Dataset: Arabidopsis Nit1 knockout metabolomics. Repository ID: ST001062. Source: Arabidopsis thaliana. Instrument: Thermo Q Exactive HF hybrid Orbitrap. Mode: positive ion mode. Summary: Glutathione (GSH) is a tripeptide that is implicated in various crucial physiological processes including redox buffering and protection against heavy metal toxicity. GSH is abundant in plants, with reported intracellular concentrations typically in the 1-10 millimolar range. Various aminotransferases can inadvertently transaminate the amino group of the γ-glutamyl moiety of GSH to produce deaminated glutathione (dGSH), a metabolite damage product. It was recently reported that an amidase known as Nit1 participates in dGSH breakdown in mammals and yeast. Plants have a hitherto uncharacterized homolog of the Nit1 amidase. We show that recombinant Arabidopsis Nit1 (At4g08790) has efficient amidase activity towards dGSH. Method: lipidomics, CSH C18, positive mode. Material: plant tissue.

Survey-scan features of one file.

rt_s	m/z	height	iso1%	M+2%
4	149.0235	2.7e6	-	-
10	149.0235	2.6e6	-	-
13	149.0235	2.6e6	-	-
19	141.0006	3.0e6	8	5
23	149.0235	3.8e6	8	-
23	358.0992	3.7e6	-	-
23	399.1220	3.6e6	-	-
23	202.1260	3.4e6	-	-
23	207.0590	3.1e6	-	-
23	196.0462	3.0e6	-	-
23	258.1102	2.0e6	-	-
23	400.1458	2.0e6	-	-
23	236.1678	1.9e6	10	-
23	160.0757	1.7e6	-	-
23	438.0557	1.5e6	-	-
23	237.0693	1.5e6	-	-
23	163.1329	1.3e6	-	-
23	349.0881	1.2e6	-	-
23	238.0927	9.5e5	-	-
23	259.1475	9.4e5	-	-
23	380.0798	8.9e5	-	-
23	247.0577	5.6e5	-	-
23	210.0612	2.3e6	-	-
23	198.0974	1.5e6	-	-
23	287.0552	1.4e6	-	-
23	570.2188	1.4e6	28	-
23	180.0868	1.4e6	-	-
23	228.1076	9.6e5	-	-
23	214.1019	9.3e5	-	-
23	341.0872	9.2e5	-	-
23	180.0691	6.5e5	-	-
23	355.1180	6.1e5	-	-
23	138.0551	6.0e5	-	-
23	552.2081	5.8e5	-	-
23	340.0789	3.9e5	-	-
24	268.1043	3.8e6	-	-
24	369.1189	3.3e6	17	-
24	219.0268	3.0e6	-	-
24	230.9905	2.9e6	-	-
24	591.1481	2.8e6	24	-
24	332.1343	2.4e6	-	-
24	249.0374	1.9e6	-	-
24	373.1282	1.4e6	23	-
24	610.2140	1.4e6	32	-
24	282.1550	1.3e6	-	-
24	326.1270	1.2e6	-	-
24	158.0813	1.1e6	-	-
24	224.0768	1.1e6	-	-
24	808.3040	8.9e5	37	-
24	299.1164	8.1e5	-	-
24	538.2295	7.2e5	-	-
24	162.0551	6.7e5	-	-
24	341.0639	6.2e5	-	-
24	621.1589	5.9e5	-	-
24	469.1114	5.8e5	-	-
24	561.1599	5.2e5	-	-
24	535.1811	5.2e5	-	-
24	398.1669	5.1e5	-	-
24	318.1550	4.9e5	-	-
24	164.0741	4.6e5	-	-
24	387.1291	4.5e5	-	-
24	193.1261	4.5e5	-	-
24	352.1506	4.3e5	-	-
24	175.0392	4.1e5	-	-
24	137.0599	4.0e5	-	-
24	409.1109	3.6e6	17	6
24	303.0845	2.9e6	15	-
24	302.1349	2.7e6	14	-
24	441.1371	2.6e6	-	-
24	829.2329	2.5e6	36	-
24	136.0793	1.8e6	-	-
24	121.0650	1.8e6	-	-
24	291.0843	1.8e6	-	-
24	392.0745	1.5e6	-	-
24	362.0640	1.5e6	-	-
24	146.0602	1.5e6	-	-
24	341.8181	1.4e6	-	-
24	146.0926	1.4e6	-	-
24	307.0794	1.3e6	-	-
24	373.0800	1.3e6	-	-
24	337.0721	1.2e6	-	-
24	338.0642	1.1e6	27	-
24	126.9990	1.1e6	-	-
24	138.0915	1.0e6	-	-
24	187.0570	1.0e6	-	-
24	363.0687	9.7e5	-	-
24	339.0847	9.7e5	-	-
24	487.1929	9.3e5	-	-
24	145.0096	8.5e5	-	-
24	601.1535	8.4e5	-	-
24	325.8442	7.7e5	-	-
24	540.2449	7.5e5	41	-
24	615.1692	7.4e5	-	-
24	559.1590	7.4e5	-	-
24	186.0362	7.2e5	-	-
24	319.0793	6.7e5	-	-
24	136.0620	6.4e5	-	-
24	141.0660	5.9e5	-	-
24	526.0369	5.4e5	-	-
24	409.1837	4.9e5	-	-
